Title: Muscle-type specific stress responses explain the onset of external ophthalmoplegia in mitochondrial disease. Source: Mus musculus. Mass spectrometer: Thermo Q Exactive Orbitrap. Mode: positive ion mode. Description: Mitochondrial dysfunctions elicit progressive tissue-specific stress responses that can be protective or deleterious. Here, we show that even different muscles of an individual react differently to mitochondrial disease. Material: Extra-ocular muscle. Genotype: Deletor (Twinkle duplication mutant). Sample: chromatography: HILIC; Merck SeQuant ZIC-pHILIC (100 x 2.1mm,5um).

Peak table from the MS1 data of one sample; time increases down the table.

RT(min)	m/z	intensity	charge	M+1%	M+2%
8.02	173.128	1.9e5	-	-	-
8.02	67.271	1.5e5	-	-	-
8.04	165.095	1.9e6	1	16	-
8.04	291.070	8.0e5	-	-	-
8.04	59.684	7.8e5	-	-	-
8.04	119.035	7.4e5	-	-	-
8.04	118.099	4.8e5	-	-	-
8.04	151.057	3.6e5	-	-	-
8.04	55.029	2.1e5	-	-	-
8.06	332.164	1.1e6	-	-	-
8.06	269.073	7.4e5	-	-	-
8.06	137.039	7.3e5	-	-	-
8.06	328.144	3.9e5	-	-	-
8.06	178.072	3.9e5	-	-	-
8.06	61.011	3.6e5	-	-	-
8.08	137.040	1.7e6	-	-	-
8.08	314.146	6.3e5	-	-	-
8.08	373.155	3.4e5	-	-	-
8.10	218.139	6.6e5	-	-	-
8.12	182.102	1.9e6	-	-	-
8.12	407.131	1.0e6	-	-	-
8.12	148.043	3.4e5	-	-	-
8.12	95.060	2.3e5	-	-	-
8.12	120.065	1.6e5	-	-	-
8.14	121.040	1.6e6	-	-	-
8.14	146.081	6.2e5	-	-	-
8.14	382.147	2.3e5	-	-	-
8.14	167.107	1.9e5	-	-	-
8.16	56.050	4.8e5	-	-	-
8.16	232.118	2.7e5	-	-	-
8.16	333.167	2.2e5	-	-	-
8.16	133.049	1.8e5	-	-	-
8.18	139.044	8.5e5	-	-	-
8.18	138.055	4.5e5	-	-	-
8.18	480.175	4.1e5	-	-	-
8.18	139.042	4.0e5	-	-	-
8.18	93.045	3.7e5	-	-	-
8.18	333.075	3.1e5	-	-	-
8.18	60.058	3.1e5	-	-	-
8.18	361.145	2.8e5	-	-	-
8.18	114.091	2.5e5	-	-	-
8.18	140.057	2.1e5	-	-	-
8.18	152.057	1.7e5	-	-	-
8.18	139.093	1.6e5	-	-	-
8.18	62.036	1.2e5	-	-	-
8.20	372.151	1.7e6	-	-	-
8.20	137.053	1.1e6	-	-	-
8.20	139.056	1.0e6	-	-	-
8.20	140.047	9.8e5	-	-	-
8.20	228.098	4.8e5	-	-	-
8.20	139.095	2.5e5	-	-	-
8.20	439.193	1.8e5	-	-	-
8.20	100.112	1.4e5	-	-	-
8.22	130.086	2.2e6	1	9	-
8.22	469.133	7.5e5	-	-	-
8.22	119.070	2.9e5	-	-	-
8.22	359.103	2.0e5	-	-	-
8.24	350.103	1.1e6	-	-	-
8.24	332.147	4.2e5	-	-	-
8.24	172.116	4.0e5	-	-	-
8.24	146.118	3.8e5	-	-	-
8.24	401.097	3.4e5	-	-	-
8.24	239.008	1.7e5	-	-	-
8.24	255.091	1.5e5	-	-	-
8.25	339.095	6.7e5	-	-	-
8.25	101.060	2.4e5	-	-	-
8.25	137.004	1.8e5	-	-	-
8.25	310.176	1.4e5	-	-	-
8.25	137.089	1.3e5	-	-	-
8.25	158.081	1.2e5	-	-	-
8.27	304.115	4.4e5	-	-	-
8.27	193.143	3.3e5	-	-	-
8.27	205.143	2.6e5	-	-	-
8.27	222.170	1.6e5	-	-	-
8.31	213.123	7.9e5	1	13	-
8.31	194.048	4.1e5	-	-	-
8.31	218.079	3.4e5	-	-	-
8.31	223.034	3.3e5	-	-	-
8.31	213.112	1.8e5	-	-	-
8.31	197.117	9.4e4	-	-	-
8.33	212.104	6.7e5	-	-	-
8.33	144.982	6.3e5	-	-	-
8.33	405.142	6.1e5	-	-	-
8.33	261.144	4.3e5	-	-	-
8.33	146.980	3.7e5	-	-	-
8.33	182.048	1.9e5	-	-	-
8.35	190.107	1.8e6	-	-	-
8.35	227.114	4.1e5	-	-	-
8.35	147.076	1.8e5	-	-	-
8.37	116.107	4.1e5	-	-	-
8.37	212.084	1.9e5	-	-	-
8.37	390.132	1.6e5	-	-	-
8.37	185.117	1.2e5	-	-	-
8.39	430.157	2.0e6	1	20	-
8.39	170.060	9.3e5	-	-	-
8.39	175.071	3.9e5	-	-	-
8.39	180.087	3.9e5	-	-	-
8.39	133.072	3.6e5	-	-	-
8.39	559.150	2.4e5	-	-	-
8.39	199.063	2.4e5	-	-	-
8.39	229.143	1.8e5	-	-	-
8.39	73.065	1.6e5	-	-	-
8.39	206.095	1.1e5	-	-	-
8.39	169.086	1.1e5	-	-	-
8.39	192.050	1.0e5	-	-	-
8.41	132.081	4.3e5	-	-	-
8.41	112.087	3.3e5	-	-	-
8.41	284.134	2.7e5	-	-	-
8.41	575.124	2.7e5	-	-	-
8.41	143.073	2.1e5	-	-	-
8.41	142.065	1.8e5	-	-	-
8.41	117.057	1.3e5	-	-	-
8.41	313.176	1.2e5	-	-	-
8.41	641.244	1.1e5	-	-	-
8.41	186.222	1.1e5	-	-	-
8.43	137.081	1.5e6	-	-	-
8.43	69.045	1.3e6	-	-	-
8.43	174.149	1.2e6	-	-	-
8.43	246.206	9.6e5	-	-	-
8.43	218.139	9.3e5	-	-	-
8.43	132.077	9.0e5	-	-	-
8.43	136.062	7.9e5	-	-	-
8.43	166.086	5.9e5	-	-	-
8.43	150.112	4.9e5	-	-	-
8.43	304.300	4.6e5	-	-	-
8.43	409.187	3.8e5	1	32	-
8.43	262.165	3.7e5	-	-	-
8.43	158.118	3.4e5	-	-	-
8.43	76.076	3.1e5	-	-	-
8.43	85.028	2.5e5	-	-	-
8.43	102.066	1.6e5	-	-	-
8.43	115.070	1.5e5	-	-	-
8.43	83.049	1.5e5	-	-	-
8.43	89.060	1.1e5	-	-	-
8.45	158.045	1.8e5	-	-	-
8.45	206.095	1.7e5	-	-	-
8.45	215.094	1.4e5	-	-	-
8.45	172.133	1.0e5	-	-	-
8.47	146.060	1.4e6	1	12	6
8.47	144.081	1.3e6	1	11	-
8.47	159.092	8.8e5	-	-	-
8.47	416.185	5.3e5	-	-	-
8.47	295.129	3.2e5	-	-	-
8.47	130.065	2.2e5	-	-	-
8.47	149.023	1.8e5	-	-	-
8.47	138.012	1.7e5	-	-	-
8.47	130.050	1.7e5	-	-	-
8.47	202.144	1.2e5	-	-	-
8.47	189.087	1.1e5	-	-	-
8.47	156.077	9.8e4	-	-	-
8.47	158.096	9.4e4	-	-	-
8.49	82.053	8.0e5	-	-	-
8.49	327.008	4.3e5	-	-	-
8.49	160.076	2.5e5	-	-	-
8.49	257.124	2.2e5	-	-	-
8.49	191.111	2.0e5	-	-	-
8.49	338.341	1.9e5	-	-	-
8.49	256.165	1.6e5	-	-	-
8.49	138.097	1.5e5	-	-	-
8.49	371.315	1.4e5	-	-	-
8.49	170.118	1.3e5	-	-	-
8.49	128.071	1.3e5	-	-	-
8.49	93.057	1.3e5	-	-	-
8.49	67.029	1.1e5	-	-	-
8.51	239.139	1.5e6	-	-	-
8.51	138.061	5.7e5	-	-	-
8.51	60.058	4.2e5	-	-	-
8.51	329.005	3.8e5	-	-	-
8.51	118.065	2.9e5	-	-	-
8.51	172.037	1.9e5	-	-	-
8.51	102.128	1.8e5	-	-	-
8.51	286.115	1.8e5	-	-	-
8.51	138.013	1.7e5	-	-	-
8.51	331.002	1.6e5	-	-	-
8.51	207.104	1.5e5	-	-	-
8.51	196.108	1.4e5	-	-	-
8.51	144.066	1.4e5	-	-	-
8.51	189.112	1.2e5	-	-	-
8.51	133.076	1.1e5	-	-	-
8.51	222.170	1.0e5	-	-	-
8.51	243.053	1.0e5	-	-	-
8.53	140.059	4.1e5	-	-	-
8.53	205.119	3.9e5	-	-	-
8.53	116.071	2.0e5	-	-	-
8.53	292.073	1.1e5	-	-	-
8.53	428.202	1.1e5	-	-	-
8.53	142.123	1.0e5	-	-	-
8.53	138.070	9.4e4	-	-	-
8.55	173.092	1.3e6	-	-	-
8.55	275.160	8.3e5	-	-	-
8.55	127.050	7.7e5	-	-	-
8.55	153.041	7.4e5	-	-	-
8.55	155.010	6.6e5	-	-	-
8.55	177.087	4.6e5	-	-	-
8.55	631.122	2.1e5	-	-	-
8.55	141.113	1.6e5	-	-	-
8.55	238.074	1.5e5	-	-	-
8.55	206.139	1.2e5	-	-	-
8.55	216.123	1.2e5	-	-	-
8.57	224.113	2.3e6	1	9	-
